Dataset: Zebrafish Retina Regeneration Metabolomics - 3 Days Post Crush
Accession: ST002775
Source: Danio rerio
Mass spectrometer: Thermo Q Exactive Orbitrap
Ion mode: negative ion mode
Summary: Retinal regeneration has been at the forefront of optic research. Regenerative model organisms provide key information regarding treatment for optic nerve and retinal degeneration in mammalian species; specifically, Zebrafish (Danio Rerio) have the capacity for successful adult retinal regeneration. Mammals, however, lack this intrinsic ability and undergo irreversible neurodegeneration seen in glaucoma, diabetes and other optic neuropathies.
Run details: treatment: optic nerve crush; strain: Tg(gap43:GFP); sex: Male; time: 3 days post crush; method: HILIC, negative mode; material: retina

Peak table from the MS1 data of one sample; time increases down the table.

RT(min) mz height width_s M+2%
4.62 344.058 1.9e6 5 -
4.62 104.042 1.9e6 16 -
4.62 278.056 1.6e6 8 34
4.62 265.120 1.6e6 4 -
4.62 145.013 1.3e6 18 -
4.62 252.095 1.1e6 10 -
4.62 341.192 1.1e6 4 -
4.62 228.051 1.0e6 8 -
4.62 363.174 1.0e6 7 -
4.62 171.088 8.5e5 6 -
4.62 295.068 7.8e5 7 -
4.62 260.060 7.4e5 6 -
4.62 206.068 7.4e5 5 -
4.62 308.127 6.4e5 6 -
4.62 115.920 5.9e5 14 -
4.62 142.998 5.6e5 6 -
4.62 288.995 4.3e5 16 -
4.62 357.154 4.0e5 6 -
4.62 230.048 4.0e5 6 -
4.62 335.172 3.8e5 4 -
4.62 407.158 3.6e5 6 -
4.62 168.085 3.2e5 6 -
4.62 344.109 2.6e5 4 -
4.62 208.065 2.3e5 4 -
4.62 121.040 2.2e5 23 -
4.62 267.080 2.2e5 6 -
4.62 164.075 2.2e5 6 -
4.62 246.075 2.1e5 9 -
4.62 133.988 1.9e5 4 -
4.62 82.029 1.8e5 38 -
4.62 166.076 1.7e5 8 -
4.62 340.188 1.6e5 4 -
4.62 270.018 1.6e5 9 -
4.62 152.061 1.6e5 6 -
4.62 217.035 1.5e5 7 -
4.62 309.083 1.5e5 5 -
4.62 356.100 1.5e5 4 -
4.62 279.063 1.3e5 5 -
4.62 362.171 1.3e5 5 -
4.62 72.008 1.2e5 4 -
4.62 123.019 1.1e5 7 -
4.62 310.087 1.1e5 5 -
4.62 412.175 1.1e5 4 -
4.63 143.107 1.9e6 42 -
4.63 243.063 8.7e5 6 -
4.63 286.913 8.4e5 7 -
4.63 272.884 7.6e5 7 -
4.63 221.030 4.5e5 12 -
4.63 276.037 4.4e5 20 -
4.63 232.925 4.2e5 8 -
4.63 220.179 3.8e5 29 -
4.63 277.057 3.7e5 6 -
4.63 272.000 3.7e5 6 -
4.63 138.019 3.0e5 44 -
4.63 288.910 2.8e5 7 -
4.63 209.934 2.7e5 10 -
4.63 296.122 2.4e5 10 -
4.63 258.026 2.4e5 25 -
4.63 127.003 2.3e5 19 -
4.63 286.001 2.1e5 16 -
4.63 222.030 1.9e5 7 -
4.63 286.178 1.7e5 3 -
4.63 245.984 1.7e5 8 -
4.63 159.029 1.7e5 9 -
4.63 227.140 1.6e5 6 -
4.63 273.884 1.5e5 6 -
4.63 350.861 1.3e5 6 -
4.63 223.046 1.1e5 4 -
4.63 364.890 1.1e5 7 -
4.63 159.066 1.0e5 32 -
4.63 226.027 1.0e5 5 -
4.65 157.123 1.1e6 38 -
4.65 210.932 1.1e6 10 -
4.65 307.124 9.4e5 4 -
4.65 330.204 3.7e5 4 -
4.65 202.014 3.5e5 5 -
4.65 185.154 2.6e5 35 -
4.65 105.018 1.4e5 24 -
4.67 165.837 7.4e5 5 -
4.67 163.840 7.0e5 5 -
4.67 112.051 2.8e5 46 -
4.67 167.834 2.7e5 5 -
4.67 347.052 1.9e5 15 -
4.67 439.160 1.7e5 4 -
4.69 134.894 2.1e6 7 -
4.69 298.963 5.9e5 5 -
4.69 170.833 5.1e5 4 -
4.69 300.960 4.4e5 4 -
4.69 346.054 3.7e5 13 -
4.69 125.899 3.7e5 19 -
4.69 168.836 3.3e5 4 -
4.69 127.000 3.2e5 9 -
4.69 172.830 3.0e5 4 -
4.69 125.898 2.9e5 19 -
4.69 328.082 2.6e5 5 -
4.69 135.894 2.4e5 7 -
4.69 434.086 1.9e5 7 -
4.69 221.093 1.5e5 4 -
4.69 292.943 1.3e5 3 -
4.70 123.901 9.4e5 19 -
4.70 127.025 8.3e5 4 -
4.70 161.935 2.9e5 12 -
4.70 226.012 2.4e5 12 -
4.70 316.891 1.9e5 6 -
4.70 348.050 1.5e5 9 -
4.70 127.896 1.3e5 19 -
4.70 127.049 1.1e5 32 -
4.72 475.166 2.2e5 5 -
4.72 238.913 2.0e5 10 -
4.72 340.044 1.2e5 3 -
4.74 220.065 1.1e6 5 -
4.74 453.185 5.8e5 6 -
4.74 736.277 5.4e5 5 -
4.76 159.939 2.3e6 10 -
4.76 235.974 2.1e6 18 3
4.76 318.062 1.4e6 8 32
4.76 203.020 1.3e6 18 -
4.76 400.021 1.1e6 6 -
4.76 345.081 8.6e5 6 -
4.76 625.199 8.6e5 6 6
4.76 156.944 7.5e5 10 -
4.76 848.270 6.4e5 5 10
4.76 683.114 5.2e5 6 9
4.76 283.083 4.6e5 7 -
4.76 367.101 3.6e5 5 -
4.76 386.133 3.4e5 7 -
4.76 269.055 3.3e5 6 -
4.76 587.159 2.8e5 5 -
4.76 91.029 1.6e5 16 -
4.76 261.092 1.6e5 6 -
4.76 218.981 1.4e5 12 -
4.76 650.194 1.2e5 6 -
4.76 351.015 1.1e5 5 -
4.76 201.957 1.0e5 17 -
4.76 271.052 1.0e5 5 -
4.77 364.088 3.9e5 6 -
4.77 669.225 2.9e5 6 -
4.77 628.173 2.5e5 6 -
4.77 114.948 2.2e5 13 -
4.77 233.078 1.6e5 5 -
4.77 681.119 1.3e5 6 -
4.77 290.895 1.0e5 19 -
4.79 152.038 1.7e5 4 -
4.79 399.024 1.5e5 6 -
4.79 238.969 1.4e5 19 -
4.79 398.026 1.2e5 6 -
4.81 165.837 4.1e5 3 -
4.81 215.140 2.4e5 5 -
4.81 458.048 1.5e5 7 -
4.81 440.075 1.3e5 8 -
4.83 257.975 2.3e5 9 -
4.84 155.009 1.2e6 5 -
4.84 111.019 9.1e5 6 -
4.84 445.206 5.4e5 5 -
4.84 421.162 1.6e5 4 -
4.86 235.109 5.1e5 4 -
4.86 333.213 2.4e5 6 -
4.88 151.060 1.1e6 5 -
4.88 293.209 1.0e6 8 -
4.88 226.075 6.0e5 8 -
4.88 223.039 4.8e5 4 -
4.88 255.109 3.2e5 5 -
4.88 277.057 2.8e5 6 -
4.88 198.090 2.5e5 10 -
4.88 307.048 2.2e5 8 -
4.88 187.038 2.0e5 6 -
4.88 211.082 1.8e5 5 -
4.88 364.283 1.8e5 5 -
4.88 282.156 1.6e5 4 -
4.88 266.162 1.4e5 6 -
4.88 269.164 1.4e5 5 -
4.88 294.084 1.3e5 6 -
4.88 337.235 1.1e5 6 -
4.88 161.045 1.0e5 29 -
4.90 277.006 6.3e5 9 -
4.90 154.062 2.9e5 19 -
4.90 306.050 2.7e5 8 -
4.90 185.043 1.8e5 7 -
4.90 196.994 1.3e5 9 -
4.90 114.030 1.0e5 4 -
4.90 149.944 1.0e5 20 -
4.91 212.090 7.7e5 7 -
4.91 156.990 7.3e5 9 -
4.91 304.053 5.5e5 8 -
4.91 175.024 4.2e5 23 -
4.91 147.066 3.4e5 24 -
4.91 147.946 2.5e5 21 -
4.91 288.077 2.5e5 8 -
4.91 154.947 2.3e5 9 -
4.91 208.986 2.0e5 29 -
4.91 228.064 1.7e5 7 -
4.93 121.029 2.2e6 47 -
4.93 191.019 2.0e6 7 -
4.93 217.003 2.0e6 20 -
4.93 129.018 1.7e6 10 -
4.93 256.060 1.6e6 4 -
4.93 283.079 9.3e5 4 -
4.93 208.934 7.4e5 4 -
4.93 254.016 6.2e5 5 -
4.93 232.925 5.6e5 6 -
4.93 305.100 5.4e5 6 -
4.93 232.979 5.0e5 9 -
4.93 258.057 4.9e5 4 -
4.93 290.946 3.5e5 5 -
4.93 165.019 3.5e5 5 -
4.93 210.932 3.3e5 4 -
4.93 251.104 3.3e5 5 -
4.93 173.957 2.6e5 9 -
4.93 210.063 2.1e5 5 -
4.93 174.954 1.8e5 19 -
4.93 236.005 1.6e5 5 -
4.93 235.954 1.5e5 4 -
4.93 240.871 1.0e5 17 -
4.95 324.131 7.2e5 8 -
4.95 129.055 6.4e5 47 -
4.95 351.178 4.0e5 7 -
4.97 101.023 8.8e5 25 -
4.97 280.104 5.4e5 6 -
4.97 105.018 4.6e5 6 -
4.98 357.198 1.9e6 4 -
4.98 115.920 1.9e6 5 -
4.98 232.095 1.8e6 5 -
4.98 218.110 1.7e6 4 -
4.98 376.323 1.4e6 3 -
4.98 220.083 1.3e6 6 -
4.98 144.923 5.6e5 4 -
4.98 295.205 4.1e5 3 -
4.98 274.143 4.0e5 3 -
4.98 294.097 3.7e5 4 -
4.98 190.035 2.3e5 8 -
4.98 275.185 2.2e5 5 -
4.98 328.135 2.2e5 3 -
4.98 266.089 2.0e5 4 -
4.98 312.070 2.0e5 9 -
4.98 313.068 1.7e5 4 -
4.98 310.124 1.5e5 3 -
4.98 132.923 1.4e5 9 -
4.98 136.102 1.3e5 12 -
4.98 304.098 1.2e5 5 -
4.98 100.039 1.2e5 7 -
4.98 160.061 1.1e5 7 -
5.00 285.213 1.1e6 3 -
5.00 194.103 6.7e5 4 -
5.00 204.095 4.3e5 4 -
5.00 390.162 3.6e5 4 -
5.00 208.950 3.4e5 14 -
5.00 202.987 3.0e5 6 -
5.00 140.985 2.1e5 6 -
5.00 389.164 2.1e5 8 -
5.00 365.089 1.7e5 7 -
5.00 236.033 1.3e5 9 -
5.00 221.958 1.2e5 7 -
5.00 273.979 1.1e5 8 -
5.02 91.003 1.3e6 5 -
5.02 329.240 1.2e6 4 -
5.02 105.018 1.2e6 4 -
5.02 252.146 8.7e5 5 -
5.02 131.090 5.7e5 5 -
5.02 238.130 5.7e5 3 -
5.02 263.041 5.2e5 3 -
5.02 411.236 5.0e5 3 -
5.02 157.011 2.7e5 5 -
5.02 146.082 2.1e5 6 -
5.02 324.108 1.6e5 7 -
5.02 264.095 1.1e5 17 -
5.04 103.039 2.2e6 24 -
5.04 221.012 2.1e6 3 -
5.04 241.093 8.7e5 5 -
5.04 87.008 8.4e5 19 -
5.04 308.136 6.7e5 4 -
5.04 437.215 6.0e5 5 -
5.04 257.984 6.0e5 12 -
5.04 248.121 5.0e5 7 -
5.04 330.118 3.8e5 4 -
5.04 228.101 2.6e5 4 -
5.04 392.121 2.0e5 5 -
5.04 439.194 2.0e5 4 -
5.04 219.101 1.9e5 4 -
5.04 254.034 1.6e5 7 -
5.04 130.050 1.5e5 16 -
5.04 184.023 1.1e5 6 -
5.05 151.060 1.2e6 5 -
5.05 188.949 9.3e5 4 -
5.05 191.019 8.3e5 4 -
5.05 196.047 7.5e5 6 -
5.05 136.104 5.9e5 8 -
5.05 71.013 4.2e5 14 -
5.05 288.177 3.4e5 6 -
5.05 114.023 2.6e5 6 -
5.05 137.035 2.3e5 5 -
5.05 392.070 2.2e5 5 -
5.05 303.120 2.1e5 6 -
5.05 134.100 1.7e5 12 -
5.05 410.132 1.7e5 5 -
5.05 241.974 1.5e5 21 -
5.05 87.714 1.4e5 13 -
5.05 87.716 1.3e5 10 -
5.05 136.090 1.2e5 9 -
5.05 95.024 1.2e5 47 -
5.05 136.112 1.1e5 15 -
5.05 284.055 1.1e5 12 -
5.05 136.122 1.1e5 8 -
5.05 789.456 1.1e5 9 -
5.07 103.039 1.9e6 4 -
5.07 135.026 1.0e6 6 -
5.07 129.018 9.3e5 5 -
5.07 117.928 7.1e5 5 -
5.07 310.073 5.6e5 9 -
5.07 300.076 5.5e5 5 -
5.07 256.060 4.4e5 6 -
5.07 271.014 4.3e5 4 -
5.07 281.100 4.0e5 4 -
5.07 190.999 4.0e5 5 -
5.07 218.110 4.0e5 6 -
5.07 127.014 3.8e5 47 -
5.07 134.030 3.3e5 7 -
5.07 318.029 2.9e5 5 -
5.07 419.175 2.7e5 9 -
5.07 420.172 2.5e5 14 -
5.07 222.012 2.0e5 5 -
5.07 258.057 1.9e5 4 -
5.07 137.113 1.7e5 12 -
5.07 156.066 1.7e5 7 -
5.07 80.981 1.6e5 5 -
5.07 211.009 1.6e5 6 -
5.07 88.039 1.6e5 13 -
5.07 189.949 1.5e5 5 -
5.07 343.079 1.5e5 18 -
5.07 189.046 1.4e5 5 -
5.07 421.170 1.3e5 6 -
5.07 168.052 1.3e5 9 -
5.09 252.952 1.7e6 5 -
5.09 158.938 1.6e6 9 -
5.09 194.906 1.5e6 4 -
5.09 208.934 9.5e5 4 -
5.09 115.020 9.3e5 8 -
5.09 75.008 8.0e5 24 -
5.09 226.996 7.3e5 5 -
5.09 196.028 4.4e5 4 -
5.09 177.957 4.4e5 13 -
5.09 232.925 4.2e5 5 -
5.09 288.987 3.2e5 7 -
5.09 309.893 2.9e5 5 -
5.09 201.088 2.7e5 8 -
5.09 192.998 2.0e5 6 -
5.09 144.959 1.9e5 6 -
5.09 144.066 1.6e5 14 -
5.09 213.004 1.5e5 8 -
5.09 87.715 1.2e5 15 -
5.09 789.424 1.1e5 10 -
5.11 87.718 1.6e5 8 -
5.11 134.091 1.3e5 31 -
5.11 171.066 1.2e5 13 -
5.11 122.024 1.1e5 18 -
5.12 180.059 3.5e5 12 -
5.12 92.031 1.5e5 15 -
5.14 281.052 2.2e6 16 -
5.14 310.115 2.1e6 5 -
5.14 87.008 1.3e6 20 -
5.14 381.034 1.1e6 7 -
5.14 185.012 7.5e5 22 -
5.14 142.998 7.4e5 12 -
5.14 227.059 5.6e5 18 -
5.14 251.098 3.4e5 4 -
5.14 136.110 3.3e5 10 -
5.14 89.017 3.0e5 9 -
5.14 147.067 2.6e5 4 -
5.14 133.050 2.3e5 5 -
5.14 123.008 1.8e5 54 -
5.14 422.195 1.6e5 5 -
5.14 399.209 1.5e5 4 -
5.14 125.000 1.4e5 12 -
5.14 237.062 1.2e5 13 -
5.16 173.009 1.8e6 20 -
5.16 178.037 6.9e5 3 -
5.16 89.026 5.5e5 21 -
5.16 231.135 5.4e5 9 -
5.16 135.027 5.2e5 6 -
5.16 126.030 3.8e5 53 -
5.16 512.226 2.2e5 5 -
5.16 373.089 2.1e5 18 -
5.16 89.001 2.0e5 8 -
5.16 171.019 1.7e5 55 -
5.16 89.010 1.1e5 13 -
5.16 89.091 1.0e5 15 -
5.18 245.072 9.1e5 4 -
5.18 307.035 7.6e5 18 -
5.18 143.107 6.9e5 24 -
5.18 89.034 2.8e5 8 -
5.18 179.955 2.1e5 21 -
5.18 360.072 1.9e5 4 -
5.19 129.055 8.1e5 16 -
5.19 177.040 5.4e5 4 -
5.19 135.075 4.7e5 6 -
5.19 145.013 4.1e5 9 -
5.19 244.968 3.4e5 21 -
5.19 133.013 2.9e5 21 -
5.19 170.091 2.6e5 10 -
5.19 185.118 1.4e5 81 -
5.21 226.996 2.2e6 3 -
